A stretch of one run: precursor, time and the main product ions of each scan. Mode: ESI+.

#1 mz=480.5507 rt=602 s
m/z: 158.9596,190.9358,211.0234,216.9124,230.0552,242.2848,243.9391,301.1317,303.1484,343.1300,343.2066,355.0911,461.2621,474.7288,475.9958,477.0602,478.3129,480.5497
I(rel): 10,6,7,7,7,8,6,6,9,8,9,9,8,6,8,6,7,100

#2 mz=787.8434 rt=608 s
m/z: 107.9666,158.9655,186.9964,200.9535,226.9493,243.9380,265.9614,310.9197,362.9252,378.9171,430.9111,446.8972,447.9013,502.3907,514.8939,514.9097,744.8430,771.7004
I(rel): 23,41,23,19,100,20,22,23,26,20,47,30,30,20,21,27,25,19

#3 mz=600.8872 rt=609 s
m/z: 158.9644,159.9705,174.9345,226.9513,227.9561,228.9532,244.9376,294.9380,362.9253,396.8873,396.9940,430.9189,436.9130,459.3366,462.8622,464.8639,564.3062,568.9061
I(rel): 27,15,13,100,15,12,14,19,23,14,16,15,16,15,13,13,14,13

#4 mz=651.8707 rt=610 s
m/z: 106.9559,158.9710,160.9742,174.9375,198.9720,200.9579,226.9554,227.9656,242.9268,243.0542,310.9292,336.9329,352.9057,362.9217,368.8814,379.9641,472.9068,503.3244
I(rel): 18,17,18,34,17,30,100,16,27,18,21,19,18,46,17,25,28,19

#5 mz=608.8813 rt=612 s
m/z: 129.9850,135.0016,158.9653,200.9518,221.9769,226.9520,243.9538,265.9615,270.9688,283.2698,327.0422,336.9242,362.9244,398.8154,442.9020,473.1510,473.8958,605.3275
I(rel): 8,11,7,100,6,24,7,6,8,6,7,13,5,6,5,6,6,5

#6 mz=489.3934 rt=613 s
m/z: 148.9334,158.9643,172.1173,173.0782,197.9703,200.9569,216.9203,218.9127,226.9504,227.9527,242.9167,294.9435,320.9632,431.2813,455.7684,487.3159,487.3815,489.3940
I(rel): 16,17,22,14,16,25,25,14,67,13,16,15,17,15,20,32,14,100

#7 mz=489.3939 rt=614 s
m/z: 90.9847,135.0038,143.1756,158.9773,200.9523,216.9274,226.9479,278.9452,288.9315,298.9152,357.0543,366.8962,377.1859,411.1702,423.3254,448.3420,487.3631,489.3889
I(rel): 19,18,18,19,37,50,32,19,17,19,18,22,22,19,20,18,28,100

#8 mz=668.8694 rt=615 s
m/z: 158.9625,200.9463,226.9516,227.9599,228.9568,294.9420,362.9339,363.9435,378.8918,379.9229,397.2421,401.9404,430.9171,498.8990,513.9135,531.0490,566.8917,598.8947
I(rel): 12,9,100,9,9,9,16,10,8,9,12,8,29,28,9,9,13,8

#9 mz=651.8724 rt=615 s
m/z: 106.9512,158.9670,174.9540,186.0769,226.9508,227.9562,228.9568,242.9255,262.1990,265.9612,311.0007,311.9272,354.8947,362.9226,430.9133,520.9165,594.7377,649.5515
I(rel): 22,32,42,21,100,39,27,31,19,23,20,51,20,29,19,18,19,24

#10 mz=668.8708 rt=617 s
m/z: 135.0062,175.9542,226.9521,227.9676,265.9575,294.9371,352.9110,362.9270,430.9133,472.8996,498.9078,515.8652,531.4995,558.8623,566.8727,567.8875,568.8856,634.8596
I(rel): 14,14,100,18,25,21,14,25,71,22,21,17,14,15,21,22,14,19

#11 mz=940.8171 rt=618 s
m/z: 226.9549,294.9459,362.9280,378.9096,430.9400,462.8973,549.4622,566.8759,566.8914,567.8870,634.8713,668.8697,702.8554,718.8574,770.8429,805.5570,838.8185,872.8470
I(rel): 100,15,20,15,19,16,14,15,17,16,26,16,15,17,15,14,16,14

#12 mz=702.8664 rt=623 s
m/z: 158.9635,159.9682,200.9547,226.8131,226.9532,227.9559,277.1445,294.9418,336.9206,360.9170,362.8668,362.9296,366.9040,430.9169,499.3717,499.9111,530.8734,566.9122
I(rel): 14,3,3,4,100,5,3,13,6,4,3,35,4,18,3,3,3,4

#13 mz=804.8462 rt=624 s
m/z: 226.9531,294.9470,310.9078,362.9246,413.2552,430.9138,450.3310,498.8867,530.8458,536.8696,566.8857,568.9087,587.8356,634.9014,635.8649,770.8478,801.6595,802.5759
I(rel): 100,26,16,63,18,19,16,32,15,15,31,19,18,16,18,23,16,34

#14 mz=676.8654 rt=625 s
m/z: 158.9648,182.0392,222.9635,226.9537,227.9659,265.9642,268.9436,335.7569,336.9302,338.9417,338.9773,393.3004,401.9240,404.9135,430.9182,472.8998,583.8578,606.4084
I(rel): 38,15,15,63,14,32,27,16,100,15,16,17,31,69,15,38,14,15

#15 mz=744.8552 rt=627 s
m/z: 200.9531,226.9529,265.9601,266.9714,294.9422,336.9196,362.9330,404.9209,406.9405,430.9240,469.9221,472.9101,474.9842,540.8902,541.8639,566.8707,566.9134,608.8997
I(rel): 31,100,29,18,15,44,31,32,17,32,17,34,16,20,16,19,16,16

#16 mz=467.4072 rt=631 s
m/z: 108.9488,120.0032,129.9877,158.9645,165.0694,175.9542,197.9772,226.9445,293.1447,295.1449,317.2407,329.2518,350.1683,362.2361,429.3653,465.2359,465.3960,467.4071
I(rel): 12,10,36,11,8,12,8,12,11,12,12,10,11,8,10,13,9,100

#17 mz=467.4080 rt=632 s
m/z: 123.0463,128.9525,129.9860,130.9899,133.9838,158.9621,174.9474,197.9830,221.9710,226.9498,261.0795,265.9642,270.2755,369.2051,407.2094,449.2701,462.6645,467.4069
I(rel): 11,7,23,13,8,27,9,11,9,10,10,13,10,8,10,8,8,100

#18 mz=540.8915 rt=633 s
m/z: 90.9808,132.9856,135.0008,146.0761,158.9644,198.9848,200.9525,201.9549,226.9502,242.9317,265.9597,270.9689,298.9106,468.5336,476.3153,481.4063,500.3388,539.2855
I(rel): 12,10,13,9,22,13,100,10,11,10,23,9,9,9,12,10,10,9

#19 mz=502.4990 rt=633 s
m/z: 129.9870,148.9209,158.9646,200.9548,218.9270,221.1321,226.9528,227.9574,228.9580,230.9275,250.8807,305.1360,417.2655,437.2191,437.3357,437.3788,438.3433,499.4578
I(rel): 14,12,45,12,13,16,32,28,15,15,12,12,13,12,100,17,24,14

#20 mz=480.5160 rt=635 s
m/z: 121.0559,123.0412,158.9591,209.0748,228.2672,240.0518,256.2674,275.1281,284.2741,299.3193,350.9681,365.2635,371.1790,393.2648,399.1791,422.3246,477.5484,480.5107
I(rel): 8,8,11,11,11,11,9,6,10,12,7,14,10,11,9,5,8,100

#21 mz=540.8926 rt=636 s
m/z: 129.9901,132.9881,135.0024,158.9660,197.9786,200.9510,211.0952,226.9563,227.9435,243.9394,247.9268,265.9640,266.9808,311.1347,430.9174,502.5144,516.3309,539.3464
I(rel): 16,18,13,28,17,100,15,49,14,15,14,24,14,16,13,20,18,31

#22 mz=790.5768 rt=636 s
m/z: 226.9518,294.9402,312.0375,333.1999,362.9244,379.9257,401.2392,404.9247,430.9166,447.9134,469.9268,472.8261,540.8983,582.8931,726.6174,731.5002,732.4858,790.5793
I(rel): 100,17,16,16,27,23,15,16,47,21,15,17,16,15,15,24,17,34

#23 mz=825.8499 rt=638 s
m/z: 158.9678,200.9493,213.9419,226.9536,265.9583,294.9359,354.8813,362.9190,401.9381,420.8851,430.9132,446.8950,498.9058,556.8855,566.9098,621.8728,624.8525,692.8344
I(rel): 15,15,15,100,16,18,15,30,15,23,23,17,14,19,18,16,25,16

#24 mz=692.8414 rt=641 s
m/z: 129.9853,200.9504,216.9227,218.9165,226.9526,265.9615,270.9734,309.2883,352.9025,362.9340,377.1639,378.9284,421.2363,430.9352,473.8969,476.8779,540.8974,690.5211
I(rel): 12,14,21,14,100,12,14,12,18,27,13,11,10,11,15,11,14,14

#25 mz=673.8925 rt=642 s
m/z: 107.9644,120.0056,158.9619,174.9395,200.9522,226.9532,227.9547,265.9648,267.9673,295.1555,336.9275,378.9160,416.9332,607.4595,641.9572,651.3499,670.4639,671.4433
I(rel): 16,13,26,13,100,61,13,48,14,16,42,12,15,12,16,14,12,12

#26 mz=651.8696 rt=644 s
m/z: 158.9639,174.9364,226.9519,227.9501,243.9464,255.9811,267.9710,294.9305,310.9284,320.8640,335.7631,362.9252,379.9285,383.1939,420.8863,465.2202,548.9249,628.7653
I(rel): 33,16,100,12,26,14,14,12,17,15,12,33,21,15,13,12,13,14

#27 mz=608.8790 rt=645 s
m/z: 158.9716,200.9529,226.9522,242.9259,253.0772,265.9646,266.9608,336.9287,336.9677,362.9253,365.9280,403.0439,404.9265,420.8847,443.9251,498.8994,566.9612,606.3946
I(rel): 14,64,51,13,12,26,14,100,14,25,13,14,23,12,18,15,16,13

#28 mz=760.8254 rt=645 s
m/z: 135.0157,158.9642,216.9247,218.9130,226.9519,227.9500,265.9515,352.9052,362.9227,379.2419,404.2594,422.8672,422.9018,437.1749,447.8880,463.2816,494.5735,576.9801
I(rel): 14,26,18,11,100,10,12,25,10,11,10,11,13,10,11,10,11,11

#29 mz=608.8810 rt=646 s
m/z: 121.9694,176.9806,200.9552,200.9840,226.9547,265.9635,268.9675,270.1780,294.9380,307.1467,336.9293,378.9053,406.0345,430.9180,470.8607,472.9136,474.9395,498.9178
I(rel): 16,16,100,16,62,24,16,20,31,18,88,18,17,18,18,30,17,27

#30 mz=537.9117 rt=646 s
m/z: 128.9573,129.9902,132.9863,158.9655,197.9786,200.9510,221.9775,226.9541,228.9490,237.1087,265.9646,268.9592,301.0526,306.1604,351.1684,365.2093,397.2719,498.1890
I(rel): 20,38,14,40,22,100,16,16,19,17,58,15,17,17,17,20,19,15

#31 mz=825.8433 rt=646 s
m/z: 158.9641,226.9494,294.9423,362.9232,363.9287,402.9366,422.8801,430.9113,465.2291,498.8942,556.8641,566.8647,566.9014,605.8923,624.8608,625.8444,744.8563,797.9543
I(rel): 19,100,25,35,28,20,19,39,16,16,24,18,20,19,21,17,22,17

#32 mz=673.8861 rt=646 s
m/z: 158.9629,200.9519,216.9230,226.9531,227.9513,229.1929,265.9605,268.9919,297.0397,299.9279,336.9235,405.9222,430.9354,466.1610,472.9112,503.2524,578.8658,671.6119
I(rel): 31,88,14,100,17,16,40,18,14,14,40,15,19,17,18,16,16,15

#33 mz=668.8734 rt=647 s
m/z: 158.9670,226.9542,279.1027,294.9405,336.9359,343.7015,357.9364,362.9341,394.8868,430.9135,431.9220,463.8723,498.9043,566.8766,566.8961,566.9672,602.5224,666.6171
I(rel): 32,100,14,34,10,14,13,21,15,21,11,9,12,16,17,9,10,10

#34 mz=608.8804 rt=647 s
m/z: 97.0711,129.9900,198.9804,200.9533,201.9577,226.9545,243.9547,265.9647,270.9814,336.9307,338.9365,362.9273,378.9173,404.9118,409.3098,466.2259,566.9009,587.8791
I(rel): 20,28,18,100,19,40,20,36,37,65,24,18,18,32,23,17,19,19

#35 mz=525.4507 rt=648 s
m/z: 151.1156,158.9655,195.0945,207.1103,216.9187,226.9571,252.8657,289.1459,323.0320,340.0292,423.1588,449.2758,455.3198,522.6004,523.0704,523.2706,523.4364,525.4521
I(rel): 6,7,7,9,9,22,6,6,5,6,5,6,6,6,5,5,11,100

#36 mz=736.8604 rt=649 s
m/z: 145.9613,158.9667,198.0855,226.9509,243.9201,294.9352,329.1553,362.9312,363.9336,430.9171,438.1785,465.2158,466.2294,498.9064,533.2045,535.3113,566.8983,692.8484
I(rel): 17,15,18,100,13,13,15,37,13,83,20,16,13,50,13,13,27,19

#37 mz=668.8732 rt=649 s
m/z: 158.9654,226.8637,226.9524,265.9549,294.9603,311.0126,329.2347,352.8895,362.9243,364.9415,430.9138,464.8983,469.0397,498.8882,498.9530,566.8878,634.8897,660.8479
I(rel): 28,12,100,19,11,13,10,10,25,14,33,12,12,12,17,18,16,12

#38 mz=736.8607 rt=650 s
m/z: 135.0021,158.9621,200.9566,226.9515,227.9535,265.9554,327.9149,362.9337,394.9010,394.9552,413.2784,430.9158,437.2091,462.8738,466.2319,604.9723,634.8760,733.3524
I(rel): 13,15,13,100,15,12,12,31,15,12,14,44,12,16,13,13,17,12

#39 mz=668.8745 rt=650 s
m/z: 90.9775,115.0760,158.9646,226.9539,294.9411,327.9005,362.9258,404.9208,430.9169,465.0106,465.1951,498.9007,500.9251,566.8960,570.8644,634.8778,639.8432,641.8736
I(rel): 17,15,17,100,13,13,39,13,71,16,16,28,14,25,14,20,13,16

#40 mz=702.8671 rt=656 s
m/z: 158.9642,226.9513,227.9512,294.9397,362.9261,363.9298,430.9120,498.8995
I(rel): 9,100,4,6,24,7,17,3

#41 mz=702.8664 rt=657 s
m/z: 146.9846,158.9662,226.9532,227.9538,228.9525,294.9395,362.9281,363.9340,430.9153,498.9041,566.8831
I(rel): 3,15,100,4,5,14,32,4,8,5,4

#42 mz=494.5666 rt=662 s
m/z: 158.9641,165.0540,216.9235,218.9124,226.9543,227.9523,268.2927,270.3143,294.1507,357.1614,373.1806,373.9730,423.2099,435.2865,442.8176,449.2862,492.1288,494.5661
I(rel): 12,5,5,6,12,8,6,5,6,7,7,6,5,5,6,6,7,100

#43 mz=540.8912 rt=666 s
m/z: 129.9858,135.0391,158.9664,173.0788,182.9637,191.1838,199.8516,200.9524,226.9548,242.9207,243.9392,257.1177,266.9917,270.9804,279.1293,376.9403,539.0668,539.3487
I(rel): 20,15,40,17,15,15,14,100,46,16,17,17,17,18,15,21,14,15

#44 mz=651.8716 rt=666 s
m/z: 107.9627,123.0423,129.9900,158.9695,159.9707,203.1058,226.9535,242.9300,243.9376,244.9816,294.9343,336.9280,338.9255,362.9256,465.8006,495.3064,540.8936,649.4630
I(rel): 12,15,13,25,11,11,100,23,11,13,13,14,11,11,12,14,12,17

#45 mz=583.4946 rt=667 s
m/z: 106.9515,129.9851,158.9638,174.9370,178.0117,200.9584,206.8893,226.9510,243.9383,244.9248,278.0721,309.9847,310.9035,332.9134,421.9263,511.2972,581.4005,583.4912
I(rel): 5,4,13,4,4,4,4,21,7,4,4,4,4,3,4,3,6,100

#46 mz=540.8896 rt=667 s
m/z: 122.0681,129.9883,132.9860,135.0005,158.9627,197.9735,200.9103,200.9536,201.0006,226.9534,230.9221,239.9638,243.9416,270.9753,282.2192,430.9056,471.3393,471.9876
I(rel): 9,20,9,10,12,9,10,100,11,55,10,8,7,9,14,8,9,8

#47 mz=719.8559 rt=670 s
m/z: 129.9847,158.9625,226.9510,242.9269,265.9615,294.9422,308.9543,310.9233,311.9235,317.0594,362.9257,380.9569,406.9672,430.8994,447.8904,530.9434,608.9055,651.4241
I(rel): 9,26,100,11,10,15,10,14,9,11,22,10,13,11,10,11,12,11

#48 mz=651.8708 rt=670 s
m/z: 129.9904,158.9614,226.9524,242.9719,243.9398,244.9412,256.0896,265.9604,294.9017,324.9464,336.9235,362.9278,377.9509,396.4134,447.9156,472.8986,560.3253,578.2308
I(rel): 14,27,100,13,37,16,14,14,14,15,16,14,14,12,12,16,15,13

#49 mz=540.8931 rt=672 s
m/z: 107.9641,129.9890,135.0036,158.9631,197.9760,198.9595,200.9513,226.9474,236.2318,265.9582,268.9512,270.9818,293.0659,332.2807,363.9230,379.9034,500.3119,520.5848
I(rel): 12,12,25,55,13,11,100,54,12,15,13,15,16,13,15,14,13,12

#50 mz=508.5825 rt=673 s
m/z: 129.9801,156.9236,158.9604,167.0104,226.9534,236.9849,242.9285,243.9470,303.2268,329.2404,337.1158,363.2930,371.1727,378.1251,465.3382,490.9810,506.2767,508.5793
I(rel): 9,11,24,14,9,12,9,10,11,10,12,10,10,9,10,11,10,100

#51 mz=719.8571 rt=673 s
m/z: 158.9681,200.9575,226.9496,242.9150,243.9431,265.9667,294.9385,298.0268,313.9240,362.9251,379.9120,402.9344,430.9136,447.9138,469.9281,488.9194,541.9182,670.4413
I(rel): 13,28,100,17,13,13,24,13,13,50,21,14,19,35,22,14,19,14

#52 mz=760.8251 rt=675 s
m/z: 136.1112,200.9491,216.9214,226.9509,294.9377,336.9261,352.9014,362.9229,401.9563,418.9337,421.9193,430.9135,472.9018,499.9024,608.8735,689.8521,693.5107,757.5157
I(rel): 11,19,18,100,30,13,11,19,13,10,13,13,13,10,14,12,11,13

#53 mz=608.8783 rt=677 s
m/z: 158.9652,200.1154,200.9536,226.9553,265.9619,266.9616,270.9809,311.9238,336.9296,336.9888,362.9287,401.9333,404.9196,430.9323,472.9081,511.9179,514.8827,592.8187
I(rel): 16,27,87,32,26,22,32,17,100,16,17,20,88,17,23,17,16,17

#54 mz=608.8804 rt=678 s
m/z: 158.9592,193.0801,200.9531,201.9515,226.9505,242.9374,265.9585,270.9809,294.9388,336.9247,362.9221,379.9067,401.9237,404.9128,430.9081,451.1978,515.8725,582.8716
I(rel): 24,15,58,14,71,16,39,13,14,100,30,13,13,35,13,13,14,13

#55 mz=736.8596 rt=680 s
m/z: 158.9692,181.0831,226.9499,242.9193,294.9355,326.8903,362.9257,363.9383,381.2974,430.9128,431.9253,432.9268,498.8990,566.8842,566.9380,604.8904,634.8694,702.8771
I(rel): 10,14,100,11,10,10,41,11,10,63,18,11,34,13,14,10,17,19

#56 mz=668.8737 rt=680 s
m/z: 108.0841,158.9633,226.9529,243.9439,271.9755,294.9454,326.9047,328.9012,362.9297,430.9129,431.9136,432.8978,498.9027,499.9115,500.8998,566.8919,634.8649,663.9849
I(rel): 13,27,100,11,9,20,10,11,69,37,9,8,33,8,9,18,13,11

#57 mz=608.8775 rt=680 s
m/z: 135.0036,150.1231,158.9631,167.0645,200.9505,226.9530,243.9626,265.9618,268.9676,270.9713,336.9266,362.9165,362.9442,404.9091,430.9249,434.8710,582.8632,607.3696
I(rel): 18,20,34,19,69,53,17,69,17,36,100,22,17,30,30,20,18,18

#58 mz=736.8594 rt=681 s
m/z: 158.9666,226.9533,242.9168,294.9364,313.2060,317.1313,362.9263,364.9297,365.9238,401.2197,430.9216,471.9441,498.9121,499.9093,566.8995,634.8848,702.8617,703.8601
I(rel): 29,100,17,12,13,14,77,15,16,15,54,15,15,14,18,18,15,12

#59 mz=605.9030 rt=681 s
m/z: 90.9767,129.9887,173.0808,197.9739,200.9546,226.9521,227.9588,248.9308,265.9628,277.1370,307.2192,311.9464,312.9807,336.9236,361.1806,363.9338,539.1621,603.1117
I(rel): 14,26,14,12,100,55,13,16,30,14,15,18,12,12,17,16,14,12

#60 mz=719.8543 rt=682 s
m/z: 106.9494,158.9627,200.9465,226.9528,242.9244,243.9445,244.9278,265.9557,294.9327,362.9236,366.2589,378.9087,379.9036,394.1198,394.2937,404.9297,430.9149,717.4736
I(rel): 16,42,16,100,18,43,18,26,17,41,18,17,16,21,18,22,18,17

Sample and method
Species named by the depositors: Scleractinia
Instrument: maXis
Study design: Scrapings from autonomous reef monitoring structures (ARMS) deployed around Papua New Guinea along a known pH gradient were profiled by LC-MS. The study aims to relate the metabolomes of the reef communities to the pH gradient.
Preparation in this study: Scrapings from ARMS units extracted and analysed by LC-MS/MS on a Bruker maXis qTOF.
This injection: setting: coral reef with pH gradient, Papua New Guinea; method: maXis qTOF LC-MS; material: ARMS unit scrapings
Title: Papua New Guinea pH gradient ARMS
Keywords: marine, coral, ARMS
